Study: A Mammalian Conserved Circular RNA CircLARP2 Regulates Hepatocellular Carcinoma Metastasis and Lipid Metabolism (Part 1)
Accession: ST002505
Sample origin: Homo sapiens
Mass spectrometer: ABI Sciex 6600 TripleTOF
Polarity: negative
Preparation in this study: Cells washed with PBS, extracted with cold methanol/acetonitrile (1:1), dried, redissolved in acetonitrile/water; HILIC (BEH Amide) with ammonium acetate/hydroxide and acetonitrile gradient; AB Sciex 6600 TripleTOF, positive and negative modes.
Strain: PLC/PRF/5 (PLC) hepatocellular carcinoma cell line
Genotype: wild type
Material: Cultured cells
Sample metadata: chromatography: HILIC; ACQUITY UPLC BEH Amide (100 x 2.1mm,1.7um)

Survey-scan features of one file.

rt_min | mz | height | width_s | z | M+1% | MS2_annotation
4.48 | 475.1748 | 3.5e4 | 6 | 1 | 23 |
4.48 | 367.1330 | 1.7e4 | 5 | 1 | 21 |
4.48 | 385.1615 | 1.2e4 | 4 | 1 | 22 |
4.49 | 218.1032 | 1.2e6 | 5 | 1 | 6 |
4.49 | 439.1950 | 8.7e4 | 5 | 1 | 18 |
4.49 | 475.1676 | 3.5e4 | 6 | 1 | 23 |
4.49 | 88.0404 | 2.3e4 | 6 | - | - |
4.49 | 201.1241 | 1.1e4 | 4 | - | - | C9H17N2O3-
4.50 | 146.0817 | 1.6e4 | 6 | 1 | 12 |
4.50 | 437.2121 | 1.4e4 | 3 | 1 | 26 | C18H33N2O10-
4.51 | 199.0379 | 1.8e4 | 6 | 1 | 11 |
4.51 | 417.1257 | 1.6e4 | 5 | 1 | 26 |
4.51 | 408.1344 | 1.1e4 | 9 | 1 | 18 |
4.52 | 381.1533 | 3.3e4 | 9 | - | - |
4.52 | 449.1589 | 2.6e4 | 7 | - | - |
4.53 | 116.0343 | 2.2e4 | 5 | 1 | 5 |
4.53 | 359.0885 | 1.2e4 | 5 | 1 | 13 |
4.54 | 160.0612 | 2.2e5 | 5 | 1 | 5 |
4.54 | 381.1501 | 4.3e4 | 7 | 1 | 14 |
4.54 | 116.0360 | 2.2e4 | 5 | 1 | 6 |
4.55 | 217.1210 | 1.4e4 | 9 | - | - |
4.55 | 152.9957 | 1.1e4 | 6 | 1 | 4 |
4.58 | 369.1337 | 2.0e5 | 6 | 1 | 11 |
4.58 | 217.1186 | 1.6e4 | 8 | - | - |
4.59 | 148.0430 | 1.5e5 | 9 | 1 | 5 |
4.59 | 335.0511 | 2.6e4 | 6 | 1 | 14 |
4.59 | 319.0764 | 1.7e4 | 6 | - | - |
4.61 | 256.0589 | 1.4e5 | 9 | - | - |
4.61 | 258.0562 | 3.7e4 | 9 | 1 | 8 |
4.61 | 415.2020 | 1.6e4 | 4 | 1 | 25 |
4.69 | 61.9882 | 1.9e4 | 11 | - | - |
4.71 | 128.0351 | 1.7e5 | 7 | 1 | 5 | C5H6NO3-
4.71 | 414.2012 | 1.1e4 | 3 | - | - |
4.72 | 381.1505 | 5.8e4 | 6 | 1 | 13 |
4.72 | 343.1136 | 3.0e4 | 3 | 1 | 15 |
4.72 | 331.0943 | 2.5e4 | 6 | 1 | 14 |
4.73 | 347.0700 | 1.3e5 | 4 | - | - |
4.73 | 359.0866 | 1.2e5 | 3 | 1 | 11 |
4.73 | 160.0613 | 7.3e4 | 3 | 1 | 7 | C6H10NO4-
4.73 | 335.0498 | 2.7e4 | 4 | 1 | 13 |
4.73 | 329.1116 | 2.5e4 | 3 | - | - |
4.73 | 348.0688 | 1.3e4 | 3 | - | - |
4.73 | 349.0660 | 1.3e4 | 3 | - | - |
4.73 | 242.0651 | 1.1e4 | 3 | 1 | 6 |
4.74 | 258.0380 | 4.6e4 | 3 | 1 | 8 |
4.75 | 246.0209 | 2.1e4 | 5 | 1 | 12 |
4.77 | 181.0713 | 9.8e4 | 17 | - | - | C6H14O6 [M-H]-
4.79 | 60.0172 | 2.5e4 | 84 | - | - |
4.82 | 353.9483 | 3.7e4 | 10 | - | - |
4.82 | 842.8326 | 2.6e4 | 9 | 1 | 28 |
4.83 | 548.8987 | 9.6e4 | 9 | 1 | 12 |
4.83 | 646.8784 | 9.4e4 | 9 | 1 | 14 |
4.83 | 507.9793 | 6.5e4 | 7 | - | - |
4.83 | 744.8567 | 5.0e4 | 9 | 1 | 20 |
4.83 | 605.9556 | 3.4e4 | 7 | 1 | 20 |
4.83 | 703.9383 | 3.1e4 | 7 | 1 | 20 |
4.83 | 801.9135 | 2.0e4 | 7 | 1 | 23 |
4.84 | 271.1073 | 5.8e4 | 7 | 1 | 14 |
4.84 | 707.9120 | 2.3e4 | 7 | - | - |
4.84 | 376.0213 | 1.2e4 | 9 | 1 | 24 |
4.84 | 565.0391 | 1.1e4 | 6 | 1 | 24 |
4.85 | 156.9904 | 1.2e6 | 11 | 1 | 3 |
4.85 | 352.9450 | 5.8e5 | 9 | - | - |
4.85 | 214.0488 | 2.7e5 | 7 | 1 | 7 |
4.85 | 116.0712 | 2.6e5 | 7 | 1 | 5 |
4.85 | 450.9218 | 2.4e5 | 9 | 1 | 9 |
4.85 | 254.9683 | 2.2e5 | 11 | 1 | 6 |
4.85 | 180.0666 | 2.2e5 | 9 | - | - |
4.85 | 410.0016 | 1.0e5 | 7 | 1 | 13 |
4.85 | 354.9429 | 9.5e4 | 10 | 1 | 9 |
4.85 | 315.9983 | 8.7e4 | 4 | 1 | 12 |
4.85 | 413.9770 | 8.2e4 | 7 | 1 | 15 |
4.85 | 511.9540 | 6.9e4 | 8 | 1 | 14 |
4.85 | 312.0275 | 4.2e4 | 7 | 1 | 14 |
4.85 | 373.0558 | 1.1e4 | 6 | 1 | 18 |
4.87 | 218.0220 | 1.5e5 | 7 | 1 | 9 |
4.87 | 278.0441 | 1.2e5 | 7 | - | - |
4.87 | 509.9771 | 2.0e4 | 7 | 1 | 14 |
4.87 | 471.0335 | 1.8e4 | 6 | 1 | 22 |
4.87 | 467.0642 | 1.5e4 | 7 | 1 | 14 |
4.87 | 569.0135 | 1.3e4 | 4 | 1 | 23 |
4.87 | 709.9120 | 1.2e4 | 5 | 1 | 29 |
4.87 | 805.8870 | 1.2e4 | 7 | 1 | 29 |
4.87 | 475.0064 | 1.1e4 | 7 | - | - |
4.88 | 335.0989 | 3.2e4 | 7 | - | - |
4.88 | 437.0517 | 2.1e4 | 7 | - | - |
4.88 | 163.0389 | 1.6e4 | 7 | - | - |
4.88 | 611.9350 | 1.3e4 | 7 | 1 | 23 |
4.94 | 124.0068 | 2.2e4 | 9 | 1 | 3 |
4.97 | 407.9880 | 1.1e4 | 3 | 1 | 15 |
4.98 | 212.0336 | 5.4e4 | 3 | - | - |
4.98 | 269.0915 | 3.2e4 | 3 | - | - |
4.98 | 336.9709 | 1.9e4 | 5 | 1 | 10 |
4.98 | 211.0017 | 1.2e4 | 13 | - | - |
4.99 | 263.0966 | 7.6e4 | 3 | 1 | 11 |
4.99 | 233.0869 | 5.4e4 | 5 | 1 | 11 |
4.99 | 267.0755 | 3.9e4 | 3 | - | - |
4.99 | 238.9945 | 1.9e4 | 4 | 1 | 7 |
4.99 | 147.0676 | 1.5e4 | 6 | 1 | 12 |
5.00 | 253.1178 | 5.3e4 | 3 | 1 | 11 |
5.00 | 198.0745 | 3.8e4 | 6 | 1 | 8 |
5.00 | 376.0403 | 2.0e4 | 4 | 1 | 10 |
5.00 | 431.0799 | 1.4e4 | 3 | - | - |
5.00 | 294.0357 | 1.0e4 | 3 | - | - |
5.01 | 114.0557 | 3.0e5 | 4 | 1 | 4 |
5.01 | 251.1007 | 1.8e5 | 3 | 1 | 8 |
5.01 | 458.0427 | 2.6e4 | 3 | 1 | 14 |
5.01 | 552.1508 | 2.3e4 | 2 | - | - |
5.01 | 320.9953 | 1.9e4 | 6 | 1 | 11 |
5.01 | 513.0854 | 1.8e4 | 4 | - | - |
5.01 | 470.1476 | 1.5e4 | 3 | - | - |
5.01 | 595.0946 | 1.4e4 | 4 | - | - |
5.01 | 417.1256 | 1.3e4 | 2 | - | - |
5.01 | 262.0684 | 1.2e4 | 5 | - | - |
5.02 | 497.1101 | 8.3e4 | 3 | - | - |
5.02 | 415.1082 | 6.7e4 | 3 | - | - |
5.02 | 622.0509 | 2.1e4 | 5 | 1 | 28 |
5.02 | 540.0465 | 2.0e4 | 3 | - | - |
5.02 | 634.1584 | 1.4e4 | 3 | 1 | 26 |
5.02 | 677.0921 | 1.3e4 | 3 | 1 | 22 |
5.02 | 499.1237 | 1.2e4 | 3 | - | - |
5.02 | 115.0580 | 1.1e4 | 6 | - | - |
5.02 | 759.0944 | 1.1e4 | 3 | - | - |
5.04 | 196.0599 | 4.9e5 | 5 | 1 | 7 |
5.04 | 442.0688 | 2.6e5 | 3 | 1 | 14 |
5.04 | 360.0644 | 2.3e5 | 4 | 1 | 11 |
5.04 | 524.0695 | 1.5e5 | 5 | 1 | 17 |
5.04 | 278.0639 | 9.4e4 | 4 | - | - |
5.04 | 661.1211 | 3.1e4 | 4 | - | - |
5.04 | 743.1204 | 3.1e4 | 4 | - | - |
5.04 | 704.0538 | 2.2e4 | 4 | - | - | C18H21F3N3O23-
5.04 | 402.9994 | 2.1e4 | 6 | 1 | 13 |
5.04 | 786.0598 | 1.7e4 | 4 | 1 | 30 |
5.04 | 362.0788 | 1.5e4 | 6 | 1 | 16 |
5.04 | 366.0553 | 1.1e4 | 7 | 1 | 18 |
5.04 | 868.0615 | 1.1e4 | 4 | 1 | 28 |
5.05 | 606.0766 | 1.1e5 | 5 | 1 | 19 |
5.05 | 278.0614 | 9.9e4 | 5 | - | - |
5.05 | 567.0074 | 3.0e4 | 5 | 1 | 21 |
5.05 | 485.0035 | 2.3e4 | 6 | 1 | 13 |
5.05 | 907.1315 | 1.1e4 | 4 | 1 | 49 |
5.06 | 688.0802 | 1.0e5 | 4 | 1 | 21 |
5.06 | 770.0862 | 7.9e4 | 4 | 1 | 23 |
5.06 | 852.0948 | 4.1e4 | 5 | 1 | 29 |
5.06 | 649.0124 | 3.5e4 | 5 | 1 | 24 |
5.06 | 731.0132 | 2.8e4 | 7 | - | - |
5.06 | 934.0938 | 2.5e4 | 5 | 1 | 30 |
5.06 | 1016.0969 | 2.0e4 | 4 | - | - |
5.06 | 526.0897 | 1.4e4 | 7 | - | - |
5.06 | 530.0613 | 1.1e4 | 5 | - | - |
5.07 | 852.0868 | 3.5e4 | 5 | 1 | 34 |
5.07 | 813.0220 | 2.3e4 | 5 | 1 | 21 |
5.07 | 1098.1014 | 1.3e4 | 4 | 1 | 32 |
5.07 | 895.0230 | 1.2e4 | 5 | 1 | 31 |
5.08 | 657.0049 | 1.1e4 | 7 | 1 | 20 |
5.10 | 210.0384 | 1.8e5 | 3 | 1 | 9 |
5.10 | 128.0349 | 1.2e5 | 3 | 1 | 5 |
5.10 | 456.0468 | 1.1e5 | 3 | 1 | 11 |
5.10 | 620.0552 | 8.0e4 | 3 | 1 | 16 |
5.10 | 538.0521 | 7.1e4 | 3 | - | - |
5.10 | 374.0433 | 6.7e4 | 5 | 1 | 15 |
5.10 | 702.0596 | 6.1e4 | 4 | 1 | 23 | C20H23F3NO23-
5.10 | 866.0647 | 3.5e4 | 4 | 1 | 26 |
5.10 | 314.0222 | 2.2e4 | 5 | - | - |
5.10 | 143.0203 | 1.9e4 | 5 | - | - |
5.10 | 1030.0787 | 1.3e4 | 6 | - | - |
5.10 | 279.0621 | 1.3e4 | 5 | - | - |
5.11 | 374.0462 | 6.9e4 | 5 | 1 | 15 |
5.11 | 784.0621 | 4.3e4 | 4 | 1 | 33 |
5.11 | 292.0422 | 4.3e4 | 5 | 1 | 11 |
5.11 | 560.0343 | 4.1e4 | 4 | - | - |
5.11 | 478.0270 | 4.1e4 | 5 | 1 | 17 |
5.11 | 642.0381 | 3.2e4 | 3 | 1 | 24 |
5.11 | 396.0289 | 2.8e4 | 3 | - | - |
5.11 | 724.0388 | 2.4e4 | 4 | - | - |
5.11 | 948.0718 | 2.2e4 | 5 | 1 | 35 |
5.11 | 888.0505 | 1.1e4 | 4 | - | - |
5.12 | 140.5817 | 1.3e4 | 23 | 1 | 12 |
5.13 | 228.0528 | 1.4e4 | 5 | - | - |
5.14 | 146.0456 | 1.6e4 | 3 | - | - |
5.16 | 471.0361 | 5.5e4 | 16 | - | - |
5.16 | 385.8180 | 1.3e4 | 13 | - | - |
5.17 | 306.0269 | 2.2e5 | 19 | - | - |
5.18 | 1125.0605 | 1.3e5 | 11 | - | - |
5.18 | 1084.0556 | 3.6e4 | 10 | - | - |
5.18 | 881.0563 | 3.4e4 | 13 | 1 | 29 |
5.18 | 920.0566 | 2.6e4 | 11 | 1 | 23 |
5.18 | 1166.0606 | 2.5e4 | 10 | 2 | 77 |
5.18 | 1043.5557 | 1.8e4 | 10 | 1 | 27 |
5.18 | 961.5572 | 1.8e4 | 9 | - | - |
5.19 | 961.0538 | 3.5e5 | 12 | 1 | 23 |
5.19 | 1043.0549 | 2.1e5 | 8 | 1 | 27 |
5.19 | 1084.5609 | 2.2e4 | 10 | - | - |
5.19 | 1002.5612 | 1.8e4 | 11 | - | - |
5.19 | 304.0726 | 1.4e4 | 18 | - | - |
5.19 | 920.5575 | 1.2e4 | 11 | 1 | 17 |
5.20 | 305.0226 | 3.6e6 | 18 | - | - |
5.20 | 387.0260 | 3.0e6 | 17 | 1 | 8 |
5.20 | 551.0326 | 2.2e6 | 14 | - | - |
5.20 | 633.0371 | 2.1e6 | 13 | 1 | 12 |
